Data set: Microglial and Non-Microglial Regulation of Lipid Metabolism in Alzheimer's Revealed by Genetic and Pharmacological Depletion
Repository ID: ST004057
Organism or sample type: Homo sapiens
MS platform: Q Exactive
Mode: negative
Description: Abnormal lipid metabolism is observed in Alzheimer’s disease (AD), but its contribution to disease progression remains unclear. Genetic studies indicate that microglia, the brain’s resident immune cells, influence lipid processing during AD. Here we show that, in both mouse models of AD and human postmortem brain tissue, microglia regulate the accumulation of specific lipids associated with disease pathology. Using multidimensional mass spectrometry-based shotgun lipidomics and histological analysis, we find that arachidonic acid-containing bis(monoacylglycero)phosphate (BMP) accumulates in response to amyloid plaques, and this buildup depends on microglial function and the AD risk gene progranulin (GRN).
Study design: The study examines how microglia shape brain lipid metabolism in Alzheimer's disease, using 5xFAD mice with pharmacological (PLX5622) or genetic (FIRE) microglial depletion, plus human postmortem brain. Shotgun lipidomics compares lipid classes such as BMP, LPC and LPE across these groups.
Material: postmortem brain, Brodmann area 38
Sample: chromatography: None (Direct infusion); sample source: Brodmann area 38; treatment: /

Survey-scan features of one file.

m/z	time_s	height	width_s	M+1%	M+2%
696.366	126	3.8e4	2	-	-
623.292	126	3.7e4	5	-	-
617.867	126	3.7e4	4	-	-
914.631	126	3.6e4	3	-	-
650.061	126	3.5e4	10	-	-
950.524	126	3.4e4	8	-	-
934.934	126	3.2e4	10	-	-
649.402	126	2.9e4	7	-	-
900.616	126	2.4e4	5	-	-
650.397	127	6.8e4	9	-	-
766.509	127	6.4e4	5	42	-
970.931	127	6.4e4	8	-	-
630.372	127	6.3e4	5	-	-
716.517	127	6.3e4	17	61	-
771.511	127	6.3e4	14	-	-
790.495	127	6.2e4	7	-	-
835.558	127	6.1e4	4	-	-
738.954	127	6.0e4	5	-	-
664.342	127	5.9e4	5	-	-
871.527	127	5.9e4	6	-	-
776.516	127	5.7e4	4	60	-
581.366	127	5.6e4	5	-	-
721.495	127	5.5e4	5	-	-
868.942	127	5.5e4	5	-	-
720.512	127	5.5e4	9	-	-
992.915	127	5.4e4	8	-	-
699.973	127	5.3e4	6	-	-
686.851	127	5.2e4	9	-	-
681.467	127	5.1e4	5	-	-
756.376	127	5.0e4	6	-	-
722.464	127	4.9e4	16	-	-
644.834	127	4.9e4	4	-	-
576.281	127	4.8e4	12	-	-
660.949	127	4.8e4	7	-	-
842.926	127	4.6e4	6	-	-
604.357	127	4.6e4	14	76	-
587.497	127	4.5e4	7	-	-
878.490	127	4.5e4	8	-	-
602.017	127	4.3e4	4	-	-
796.506	127	4.3e4	5	-	-
955.556	127	4.1e4	5	-	-
565.534	127	4.1e4	5	-	-
772.542	127	4.1e4	5	-	-
802.510	127	4.0e4	7	-	-
682.584	127	4.0e4	7	-	-
795.437	127	3.9e4	5	-	-
800.516	127	3.5e4	5	-	-
981.509	127	3.5e4	4	-	-
710.945	127	3.5e4	4	-	-
739.375	127	3.1e4	10	-	-
559.468	127	2.9e4	5	-	-
594.374	127	6.3e4	8	95	-
977.540	127	3.9e4	10	-	-
556.299	127	3.3e4	5	-	-
724.443	127	3.2e4	3	-	-
588.325	127	3.2e4	13	-	-
553.182	127	3.2e4	5	-	-
794.943	127	2.4e4	10	-	-
854.547	127	2.2e4	5	-	-
741.377	128	6.6e4	3	-	-
848.500	128	6.6e4	5	-	-
771.388	128	6.6e4	4	-	-
673.388	128	6.2e4	5	-	-
855.494	128	6.2e4	4	-	-
760.981	128	5.8e4	8	112	-
588.274	128	5.7e4	12	-	-
887.470	128	5.6e4	9	-	-
618.373	128	5.5e4	8	-	-
562.515	128	5.1e4	10	-	-
846.521	128	5.0e4	13	-	-
722.507	128	4.9e4	7	-	-
713.304	128	4.7e4	9	-	-
692.936	128	4.6e4	11	-	-
759.530	128	4.5e4	5	-	-
754.532	128	4.5e4	6	-	-
878.596	128	4.4e4	8	-	-
817.496	128	4.1e4	6	-	-
632.324	128	4.0e4	6	-	-
728.506	128	3.8e4	8	-	-
688.387	128	3.7e4	6	-	-
575.164	128	3.6e4	3	-	-
844.598	128	3.6e4	3	-	-
775.928	128	3.4e4	13	-	-
774.500	128	3.1e4	8	-	-
933.526	128	3.0e4	4	-	-
776.501	128	2.8e4	5	-	-
869.547	128	2.5e4	10	-	-
876.616	128	2.4e4	7	-	-
976.921	128	2.4e4	19	-	-
592.358	128	6.6e4	6	-	-
803.338	128	6.5e4	4	-	-
715.320	128	6.4e4	8	-	-
980.559	128	6.3e4	10	-	-
880.488	128	6.1e4	12	-	-
860.536	128	5.9e4	10	-	-
782.490	128	4.7e4	5	-	-
700.521	128	4.5e4	13	-	-
634.366	128	4.4e4	9	-	-
772.521	128	4.3e4	5	-	-
821.546	128	4.0e4	13	-	-
587.366	128	3.9e4	5	-	-
700.478	128	3.9e4	18	-	-
786.558	128	3.9e4	8	-	-
598.355	128	3.5e4	7	-	-
851.554	128	3.5e4	4	-	-
993.535	128	3.2e4	7	-	-
579.350	128	3.2e4	5	-	-
938.825	129	6.6e4	5	-	-
949.520	129	5.4e4	14	-	-
826.546	129	5.1e4	5	-	-
917.531	129	5.0e4	5	-	-
592.943	129	4.9e4	6	-	-
679.354	129	4.5e4	8	-	-
791.550	129	3.9e4	5	-	-
810.938	129	2.9e4	6	-	-
758.491	131	6.1e4	32	-	-
559.948	131	5.7e4	5	-	-
620.915	131	5.0e4	9	-	-
675.936	131	3.9e4	10	62	-
787.848	131	3.6e4	4	-	-
793.496	131	3.3e4	4	-	-
889.553	131	3.2e4	3	-	-
988.834	131	3.2e4	3	-	-
805.551	131	2.4e4	9	-	-
741.010	131	2.2e4	5	-	-
617.366	132	4.4e4	15	-	-
745.496	132	3.8e4	3	-	-
698.464	132	3.2e4	4	-	-
609.944	132	6.7e4	8	-	-
742.533	132	5.6e4	9	-	-
891.635	132	5.3e4	9	-	-
727.541	132	4.5e4	9	-	-
943.532	132	4.1e4	12	-	-
817.529	132	3.7e4	9	-	-
603.507	132	3.5e4	9	-	-
696.473	132	3.4e4	6	-	-
716.323	132	3.2e4	5	-	-
818.575	132	3.1e4	5	-	-
950.525	132	2.9e4	4	-	-
900.616	132	2.9e4	8	-	-
777.520	132	2.9e4	4	-	-
674.397	132	2.8e4	5	-	-
905.510	132	2.8e4	4	-	-
700.411	132	2.8e4	8	-	-
586.309	132	2.5e4	3	-	-
721.331	133	2.3e4	5	-	-
643.377	134	2.8e4	8	-	-
691.314	134	2.5e4	7	-	-
617.867	135	3.0e4	4	-	-
722.966	136	6.6e4	5	-	-
628.538	136	6.4e4	4	-	-
766.510	136	6.3e4	5	-	-
599.495	136	5.8e4	6	-	-
840.526	136	4.6e4	4	-	-
678.398	136	4.6e4	6	-	-
562.259	136	4.0e4	9	-	-
709.937	136	3.9e4	7	-	-
932.468	136	3.5e4	8	-	-
887.602	136	3.4e4	3	-	-
822.573	136	3.4e4	11	-	-
844.599	136	3.3e4	3	-	-
759.511	136	2.9e4	5	-	-
581.868	136	2.9e4	6	-	-
577.436	136	2.6e4	8	-	-
908.917	136	2.5e4	5	-	-
575.165	136	2.4e4	4	-	-
879.493	136	2.3e4	3	-	-
618.875	136	2.2e4	4	-	-
783.494	136	2.2e4	8	-	-
728.506	137	3.9e4	7	-	-
781.515	137	2.6e4	4	-	-
649.403	137	2.6e4	6	-	-
759.933	137	2.3e4	6	-	-
665.543	137	2.2e4	6	-	-
742.934	138	4.7e4	13	-	-
934.934	138	3.5e4	3	-	-
637.994	138	3.2e4	4	-	-
834.782	138	2.4e4	4	-	-
707.496	138	2.1e4	3	-	-
636.346	138	3.2e4	7	-	-
950.525	138	2.8e4	9	-	-
580.958	138	2.5e4	4	-	-
598.356	141	2.4e4	9	-	-
776.552	141	5.2e4	6	-	-
782.490	141	5.2e4	3	-	-
846.521	141	4.7e4	4	56	-
835.558	141	4.7e4	19	-	-
617.867	141	3.9e4	7	-	-
644.834	141	3.7e4	4	60	-
580.358	141	3.5e4	3	-	-
975.525	141	3.3e4	7	-	-
780.524	141	3.3e4	7	-	-
736.434	141	3.1e4	3	-	-
711.362	141	3.1e4	8	-	-
576.783	141	2.9e4	6	-	-
696.367	141	2.9e4	5	-	-
616.357	141	2.9e4	7	-	-
795.437	141	2.8e4	2	-	-
774.500	141	2.8e4	5	-	-
849.504	141	2.7e4	7	-	-
